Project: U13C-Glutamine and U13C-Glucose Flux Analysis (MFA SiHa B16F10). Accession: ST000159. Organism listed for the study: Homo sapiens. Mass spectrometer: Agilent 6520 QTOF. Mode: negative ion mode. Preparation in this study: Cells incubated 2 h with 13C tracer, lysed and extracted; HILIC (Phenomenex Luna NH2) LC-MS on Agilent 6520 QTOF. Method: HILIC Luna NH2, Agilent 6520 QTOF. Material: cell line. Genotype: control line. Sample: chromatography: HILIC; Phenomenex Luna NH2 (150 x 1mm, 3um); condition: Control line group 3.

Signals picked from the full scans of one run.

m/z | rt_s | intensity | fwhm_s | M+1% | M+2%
614.983 | 698 | 3.6e3 | 60 | 20 | -
492.989 | 699 | 1.4e4 | 66 | - | -
127.001 | 699 | 6.1e3 | 76 | - | -
427.017 | 700 | 1.2e4 | 66 | - | -
223.019 | 703 | 2.1e4 | 71 | - | -
410.986 | 703 | 2.1e4 | 81 | - | -
328.984 | 704 | 1.9e4 | 106 | 11 | -
509.019 | 704 | 7.0e3 | 64 | - | -
388.028 | 704 | 4.5e3 | 60 | - | -
450.979 | 705 | 6.2e3 | 89 | - | -
532.982 | 706 | 6.0e3 | 72 | - | -
345.015 | 712 | 2.1e4 | 79 | - | -
263.011 | 712 | 7.2e3 | 94 | 12 | -
362.972 | 712 | 4.1e3 | 94 | - | -
181.009 | 713 | 6.2e3 | 123 | - | -
245.043 | 719 | 7.6e3 | 25 | 12 | -
195.052 | 726 | 5.5e3 | 25 | 13 | -
151.026 | 732 | 1.6e4 | 19 | 8 | -
368.976 | 734 | 8.2e3 | 107 | - | -
255.107 | 737 | 3.8e3 | 45 | - | -
286.973 | 741 | 7.2e3 | 75 | - | -
434.948 | 742 | 4.1e3 | 102 | - | -
246.981 | 744 | 1.8e4 | 127 | - | -
352.945 | 747 | 5.5e3 | 62 | - | -
173.104 | 752 | 8.3e3 | 58 | - | -
198.964 | 764 | 5.7e3 | 104 | - | -
176.983 | 768 | 2.0e4 | 169 | - | -
204.970 | 768 | 5.9e3 | 77 | - | -
270.940 | 768 | 5.2e3 | 76 | 9 | -
276.942 | 780 | 3.9e3 | 161 | - | -
167.021 | 787 | 5.1e3 | 15 | 14 | -
400.867 | 800 | 4.9e3 | 82 | - | -
294.903 | 801 | 1.1e4 | 86 | - | -
334.895 | 803 | 6.5e3 | 78 | - | -
313.986 | 815 | 3.8e3 | 21 | - | -
148.052 | 815 | 3.8e3 | 15 | 16 | 15
146.045 | 816 | 3.7e4 | 18 | - | -
168.027 | 817 | 1.9e4 | 18 | - | -
273.992 | 817 | 7.4e3 | 18 | - | -
208.020 | 818 | 5.4e3 | 17 | 8 | -
128.035 | 818 | 5.3e3 | 17 | 14 | 8
379.956 | 818 | 4.5e3 | 19 | - | -
145.098 | 822 | 1.7e4 | 49 | - | -
156.953 | 824 | 4.8e3 | 105 | - | -
194.939 | 826 | 5.1e3 | 225 | - | -
228.931 | 828 | 7.9e3 | 96 | - | -
188.939 | 829 | 2.2e4 | 100 | - | -
662.101 | 837 | 5.5e3 | 21 | - | -
540.053 | 838 | 8.5e3 | 21 | 21 | 10
562.035 | 839 | 5.0e3 | 21 | 25 | -
122.968 | 841 | 9.4e3 | 73 | - | -
175.043 | 842 | 2.2e4 | 247 | - | -
116.963 | 843 | 8.3e3 | 210 | - | -
1176.236 | 852 | 7.7e3 | 7 | 40 | -
980.018 | 853 | 9.4e5 | 8 | 21 | 5
1040.040 | 853 | 2.4e5 | 6 | 25 | 5
805.986 | 853 | 1.7e5 | 6 | 16 | 2
119.036 | 853 | 1.6e5 | 8 | 7 | -
966.002 | 853 | 1.1e5 | 7 | 37 | 8
982.996 | 853 | 3.7e4 | 7 | 17 | -
999.922 | 853 | 2.4e4 | 6 | 20 | 99
705.992 | 853 | 1.8e4 | 7 | 15 | -
691.975 | 853 | 1.2e4 | 7 | 16 | -
1158.093 | 853 | 9.8e3 | 6 | - | -
261.061 | 853 | 8.2e3 | 7 | 19 | -
1030.013 | 853 | 6.6e3 | 7 | 20 | -
1031.981 | 853 | 6.0e3 | 7 | - | -
1033.986 | 853 | 5.4e3 | 7 | - | -
237.091 | 853 | 4.9e3 | 7 | - | -
1010.024 | 853 | 4.3e3 | 6 | 25 | -
1186.150 | 853 | 3.5e3 | 6 | 37 | -
955.973 | 854 | 7.4e4 | 7 | 19 | 34
996.011 | 854 | 9.5e3 | 8 | 23 | -
880.022 | 854 | 7.2e3 | 8 | 22 | -
244.055 | 873 | 7.5e3 | 8 | - | -
278.047 | 874 | 1.1e4 | 24 | - | -
122.982 | 875 | 9.7e3 | 21 | - | -
168.043 | 876 | 3.2e4 | 22 | 6 | -
242.080 | 876 | 2.8e4 | 21 | 10 | -
244.057 | 877 | 9.6e3 | 14 | - | -
483.095 | 877 | 4.1e3 | 18 | 17 | -
95.963 | 877 | 4.0e3 | 27 | - | -
167.035 | 877 | 3.9e3 | 24 | - | -
123.995 | 877 | 3.6e3 | 20 | 11 | -
182.059 | 878 | 1.4e4 | 24 | 8 | -
96.970 | 879 | 1.3e4 | 23 | - | -
78.960 | 879 | 7.1e3 | 23 | - | -
445.053 | 891 | 4.4e3 | 19 | 24 | -
272.088 | 913 | 1.7e4 | 20 | - | -
306.077 | 914 | 3.9e5 | 21 | 13 | 7
344.032 | 914 | 6.3e3 | 23 | - | -
143.046 | 914 | 4.3e3 | 21 | - | -
657.123 | 915 | 4.0e3 | 17 | 30 | 20
372.021 | 915 | 3.7e3 | 25 | - | -
328.058 | 916 | 4.7e4 | 23 | 14 | 8
350.040 | 916 | 1.1e4 | 25 | 16 | -
635.141 | 916 | 7.4e3 | 17 | 28 | 18
315.181 | 917 | 3.6e3 | 21 | - | -
353.049 | 922 | 1.7e5 | 19 | 22 | 8
526.165 | 922 | 4.5e4 | 19 | 30 | 10
